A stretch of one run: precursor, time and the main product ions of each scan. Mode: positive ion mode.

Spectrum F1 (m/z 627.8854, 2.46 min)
110.071 53
162.939 14
202.135 15
253.094 27
283.151 100
316.146 14
352.163 27
365.142 27
411.709 15
432.736 15
442.263 16
480.220 20
579.293 35
626.125 15

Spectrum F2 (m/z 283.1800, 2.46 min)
91.054 27
121.060 27
155.115 27
188.109 27
204.078 27
204.937 27
209.030 27
210.089 28
227.076 65
247.151 32
251.088 53
253.080 32
265.142 79
281.138 100

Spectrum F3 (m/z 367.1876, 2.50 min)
121.039 5
305.146 4
349.140 21
350.147 5
365.136 100

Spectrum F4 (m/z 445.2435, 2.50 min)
93.069 6
110.067 10
145.101 11
157.068 6
193.083 8
207.043 6
217.119 7
235.136 7
247.137 16
261.115 7
265.144 100
266.145 15
267.146 8
442.799 7

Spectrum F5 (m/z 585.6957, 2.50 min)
129.103 83
189.087 69
240.169 81
253.093 88
267.121 75
285.191 77
298.140 79
325.168 79
337.104 83
338.108 69
349.160 63
365.136 100
419.226 75
581.164 65

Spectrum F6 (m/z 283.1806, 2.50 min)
142.055 16
145.061 21
163.145 16
184.984 16
187.023 17
194.860 16
218.001 16
227.073 16
235.146 18
247.132 16
251.087 30
261.061 16
265.141 63
281.135 100

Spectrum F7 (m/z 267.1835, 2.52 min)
105.030 31
120.078 32
128.083 31
145.049 32
193.061 31
202.104 52
205.119 32
228.144 39
239.012 33
244.014 49
249.151 32
250.080 36
265.106 40
265.138 100

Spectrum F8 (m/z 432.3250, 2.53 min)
133.087 32
177.113 27
221.138 11
265.164 3
283.174 4
309.189 3
327.202 4
371.227 7
415.255 100
416.257 23
417.255 3

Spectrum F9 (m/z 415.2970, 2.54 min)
133.086 100
134.088 7
177.111 72
178.114 7
183.139 6
221.137 16
250.078 5
265.165 9
283.178 7
309.196 5
327.199 9
328.211 5
371.226 11
398.254 5

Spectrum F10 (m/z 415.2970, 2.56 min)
131.069 5
133.086 100
134.089 10
175.094 3
177.111 74
178.119 6
197.082 4
221.138 20
225.106 4
265.161 6
283.174 8
327.196 8
371.228 16
400.213 4

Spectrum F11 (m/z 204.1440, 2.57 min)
102.055 6
132.103 7
138.968 6
143.105 11
153.039 7
153.074 7
158.118 100
159.121 10
160.069 10
161.941 7
162.004 7
167.861 7
169.120 6
202.183 8

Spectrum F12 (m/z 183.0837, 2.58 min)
95.049 23
96.052 5
97.030 8
107.014 6
123.044 100
124.047 11
125.023 12
140.046 32
141.051 5
155.070 56
156.073 6
167.106 6
170.042 6
181.053 5

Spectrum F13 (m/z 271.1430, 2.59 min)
102.089 59
110.103 61
128.060 61
135.084 61
152.956 61
156.102 61
169.066 73
179.040 63
182.070 61
213.052 68
231.053 98
237.113 100
247.027 61
265.032 98

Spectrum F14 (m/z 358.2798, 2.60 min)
99.062 5
103.074 11
105.034 27
133.085 10
147.105 8
163.074 100
164.081 14
177.108 11
201.123 8
203.023 6
231.054 13
249.067 9
339.195 7
341.218 27

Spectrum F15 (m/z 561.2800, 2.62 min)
181.050 13
195.032 17
196.031 9
213.045 39
221.082 7
231.054 33
251.113 10
278.111 9
337.106 11
338.107 8
387.132 100
388.137 20
389.138 7
405.146 7

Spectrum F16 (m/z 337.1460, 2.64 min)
95.082 28
120.082 28
121.040 54
136.031 31
144.060 31
155.040 28
181.068 28
217.102 84
219.147 33
232.122 29
240.083 28
242.099 38
321.148 100
322.149 44

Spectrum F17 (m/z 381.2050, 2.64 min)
105.073 30
121.041 100
122.047 27
206.089 29
209.065 28
249.134 28
260.104 32
293.141 28
319.167 34
337.174 78
347.079 32
363.155 86
364.157 55
379.147 49

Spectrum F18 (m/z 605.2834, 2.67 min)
205.077 40
207.094 30
249.117 64
250.111 73
251.117 34
265.140 51
267.155 57
268.123 33
365.137 93
366.138 32
444.243 38
602.215 100
602.713 88
603.216 47

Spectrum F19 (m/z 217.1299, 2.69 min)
101.063 7
111.044 32
128.060 8
129.053 10
129.070 5
155.070 60
156.073 7
159.080 6
161.064 5
173.081 100
174.085 10
189.091 17
199.096 11
201.091 6

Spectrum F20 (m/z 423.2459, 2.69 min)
163.075 43
167.007 28
167.071 100
193.091 65
207.102 33
209.113 85
219.106 44
233.120 31
249.113 31
303.108 27
316.120 26
323.125 31
407.173 44
421.190 35

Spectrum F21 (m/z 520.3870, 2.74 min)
133.086 15
134.090 3
177.112 14
221.138 10
265.166 6
309.191 5
415.253 5
459.280 4
503.306 100
504.310 24
505.312 4

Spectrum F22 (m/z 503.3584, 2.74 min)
131.071 12
133.086 100
134.087 10
177.112 77
221.138 31
222.140 6
239.150 7
265.167 11
283.178 6
309.194 9
327.196 8
353.221 7
415.253 7
459.283 12

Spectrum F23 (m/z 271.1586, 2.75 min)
161.068 33
163.066 32
165.067 45
177.085 36
184.063 28
189.046 28
225.079 31
233.070 41
233.121 41
237.066 28
240.070 29
247.987 29
253.117 100
269.166 32

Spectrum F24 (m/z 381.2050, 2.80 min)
93.044 18
121.041 53
130.062 17
167.066 13
229.046 13
233.117 13
273.116 17
312.143 14
319.116 21
319.164 20
333.137 15
363.157 100
379.167 18
379.216 17

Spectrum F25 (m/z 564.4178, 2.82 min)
133.086 20
177.112 16
221.139 11
265.165 7
309.194 8
337.103 4
353.217 4
397.244 5
415.253 5
547.332 100
548.335 32
549.339 5

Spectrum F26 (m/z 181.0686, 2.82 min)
94.039 14
97.063 22
103.059 13
108.020 34
115.055 12
123.041 13
125.059 27
126.064 12
134.998 12
141.091 11
150.065 12
153.054 100
163.079 20
171.066 19

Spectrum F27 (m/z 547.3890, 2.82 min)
131.069 17
133.085 100
175.096 18
177.112 84
219.119 11
221.138 33
239.150 13
265.164 26
309.193 37
353.217 17
459.278 14
503.305 17
504.312 13
505.311 12

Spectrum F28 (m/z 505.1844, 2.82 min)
137.095 75
144.110 51
149.094 53
169.102 53
181.050 75
198.046 55
209.152 75
279.020 75
279.226 49
302.012 49
334.796 51
375.121 57
429.215 61
502.132 100

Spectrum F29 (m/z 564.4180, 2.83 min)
133.086 20
177.113 19
221.136 10
265.164 9
309.191 4
328.201 4
337.106 7
353.215 4
365.136 4
459.278 4
529.321 4
547.332 100
548.334 26
549.337 8

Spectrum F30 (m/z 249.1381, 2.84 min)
91.056 43
115.053 48
116.063 73
128.063 41
141.069 54
142.073 38
143.084 39
144.057 47
157.064 37
159.080 51
173.055 39
187.077 80
221.118 100
232.084 38

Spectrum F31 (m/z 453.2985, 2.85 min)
99.026 13
100.113 10
103.021 29
145.068 29
147.047 100
148.048 12
165.056 10
182.150 10
189.094 21
191.073 47
192.076 7
193.068 7
235.097 8
237.103 8

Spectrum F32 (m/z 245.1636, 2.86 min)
95.086 22
109.106 20
125.095 100
135.082 37
143.106 51
153.093 35
161.049 20
171.102 95
189.110 100
204.053 24
209.121 23
211.135 37
227.127 30
228.132 22

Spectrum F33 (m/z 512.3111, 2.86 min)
137.055 83
160.996 59
181.049 91
243.094 59
267.162 94
307.154 59
311.153 59
390.097 61
455.087 61
456.254 83
472.495 65
493.249 100
494.251 63
495.186 61

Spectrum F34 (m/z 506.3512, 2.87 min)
101.041 8
103.023 17
145.068 12
147.047 61
181.051 11
191.073 43
235.100 32
237.095 9
267.151 9
279.126 11
411.207 10
453.251 100
454.253 28
455.258 14

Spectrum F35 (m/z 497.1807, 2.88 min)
125.062 4
140.046 9
153.054 10
167.068 4
181.050 100
182.055 8
183.054 5
199.060 15
267.156 3
287.092 4
325.094 13
343.102 19
344.114 5
495.187 7

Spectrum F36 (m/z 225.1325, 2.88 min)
109.100 39
121.100 24
123.082 43
127.110 72
133.098 19
137.092 32
139.112 18
141.088 27
149.134 40
151.113 80
169.121 21
173.134 21
191.144 18
209.154 100

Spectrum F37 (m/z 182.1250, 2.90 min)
107.071 13
131.037 3
154.076 5
163.133 100
164.136 10

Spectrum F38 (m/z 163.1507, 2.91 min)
89.060 16
91.058 3
100.987 6
101.096 37
102.101 4
105.034 24
107.070 100
108.074 6
115.075 3
129.043 3
135.081 3
143.106 6
145.015 4
145.096 3

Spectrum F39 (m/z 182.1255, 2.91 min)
107.070 13
113.027 4
131.039 3
154.075 10
163.134 100
164.136 11

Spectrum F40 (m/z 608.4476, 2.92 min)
89.064 25
133.083 55
137.059 36
265.161 33
267.155 95
309.180 36
317.229 27
353.219 35
365.131 64
410.139 25
591.359 100
591.529 27
592.371 41
605.978 26

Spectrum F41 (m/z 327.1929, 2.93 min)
91.053 22
101.095 22
107.049 13
107.069 35
122.035 35
123.081 12
137.060 66
163.076 48
163.133 100
164.083 12
164.135 32
219.076 13
295.133 37
325.191 26

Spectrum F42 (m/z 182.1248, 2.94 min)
107.070 11
123.115 5
141.127 3
163.133 100
164.137 15
165.087 3
180.073 4

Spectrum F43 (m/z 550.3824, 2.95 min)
103.021 10
145.068 10
147.048 39
191.073 10
235.099 17
267.156 11
279.121 12
285.132 80
286.132 23
287.108 10
323.146 12
497.277 100
498.280 16
499.277 11

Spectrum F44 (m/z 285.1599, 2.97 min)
97.027 33
114.092 100
141.088 33
143.090 40
155.115 36
185.060 37
187.173 33
191.080 33
206.126 33
219.185 33
253.140 33
268.120 34
272.221 34
274.720 34

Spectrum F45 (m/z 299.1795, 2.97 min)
91.052 17
105.070 16
107.086 29
111.042 22
129.054 42
135.080 100
147.066 30
165.074 24
183.103 13
195.103 15
221.141 10
247.149 9
257.249 13
264.090 9

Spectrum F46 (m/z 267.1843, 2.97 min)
105.034 29
123.046 26
145.071 25
153.133 29
175.064 35
182.102 29
185.087 26
188.033 26
197.037 27
207.063 32
235.130 27
248.124 31
249.141 74
265.141 100

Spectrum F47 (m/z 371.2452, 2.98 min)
107.087 8
121.101 10
122.074 13
123.075 11
133.102 74
135.081 14
137.096 40
149.133 15
163.146 12
191.143 100
192.145 14
209.153 35
337.170 11
348.158 8

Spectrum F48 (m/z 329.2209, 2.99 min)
105.035 14
149.060 45
211.075 14
235.070 9
237.090 21
241.087 19
265.122 9
275.111 12
276.107 11
293.116 16
293.175 13
311.128 100
312.132 10
315.127 10

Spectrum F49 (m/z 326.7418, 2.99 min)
163.134 55
209.094 14
211.074 42
223.073 19
237.092 24
251.061 16
257.109 14
267.266 13
285.280 14
293.114 21
311.129 100
312.129 30
318.194 29
325.197 23

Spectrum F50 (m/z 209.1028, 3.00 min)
119.049 8
121.064 17
131.049 9
145.028 26
147.045 9
148.053 8
149.060 37
153.055 13
163.074 10
177.055 100
178.058 16
181.086 15
191.070 59
192.073 14

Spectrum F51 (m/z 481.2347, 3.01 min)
123.036 13
137.061 100
138.065 16
179.073 11
181.052 14
189.073 13
265.091 24
285.113 38
297.110 48
298.111 14
421.161 30
422.163 12
423.174 11
433.164 22

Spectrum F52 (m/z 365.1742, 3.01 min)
161.059 37
161.077 29
161.102 32
171.073 32
173.107 32
185.116 45
217.054 55
231.130 30
235.060 40
236.141 100
269.150 40
348.149 30
349.170 49
363.145 68

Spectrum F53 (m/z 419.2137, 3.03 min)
115.055 14
145.065 24
156.058 16
167.070 37
173.059 26
190.062 20
205.086 100
217.087 42
235.097 32
247.096 15
265.106 25
330.109 29
383.148 21
401.159 19

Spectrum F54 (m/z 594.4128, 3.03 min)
103.021 42
145.067 34
147.048 38
191.072 40
205.086 34
217.087 48
235.095 68
265.107 90
279.125 23
307.149 19
365.140 20
401.157 42
541.306 100
542.305 48

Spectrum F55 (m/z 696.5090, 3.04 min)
133.086 21
134.092 5
177.112 8
221.139 7
227.053 5
353.157 6
353.219 10
441.269 5
547.338 5
635.379 6
661.405 6
679.412 100
680.418 29
681.422 9

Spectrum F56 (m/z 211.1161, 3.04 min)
91.056 34
105.033 67
105.069 41
122.036 34
123.050 36
123.079 33
139.111 36
149.064 100
150.068 49
167.069 64
177.055 50
179.061 38
191.126 33
192.142 59

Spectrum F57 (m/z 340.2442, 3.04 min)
105.033 42
124.079 19
133.086 50
155.095 21
163.075 100
164.101 11
168.107 10
177.112 34
178.115 15
199.125 29
221.137 39
318.192 19
338.109 52
338.205 12

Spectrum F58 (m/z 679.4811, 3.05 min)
106.039 12
133.087 29
134.090 17
177.109 26
214.062 12
223.100 17
264.082 14
267.154 12
337.107 48
338.112 16
353.232 12
365.134 100
366.134 28
381.184 15

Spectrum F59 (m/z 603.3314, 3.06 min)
139.084 5
191.040 6
209.048 35
227.059 37
228.067 4
245.069 32
246.073 4
263.078 22
264.088 4
365.135 9
415.164 100
416.169 24
417.171 5
433.176 6

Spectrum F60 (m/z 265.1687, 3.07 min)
115.055 35
173.060 46
189.133 22
203.139 38
205.085 73
209.118 100
215.099 35
217.084 73
219.094 29
229.145 25
249.111 30
249.151 60
263.086 29
263.124 24

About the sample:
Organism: Homo sapiens
Acquired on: maXis
Material: skin swab
Dataset: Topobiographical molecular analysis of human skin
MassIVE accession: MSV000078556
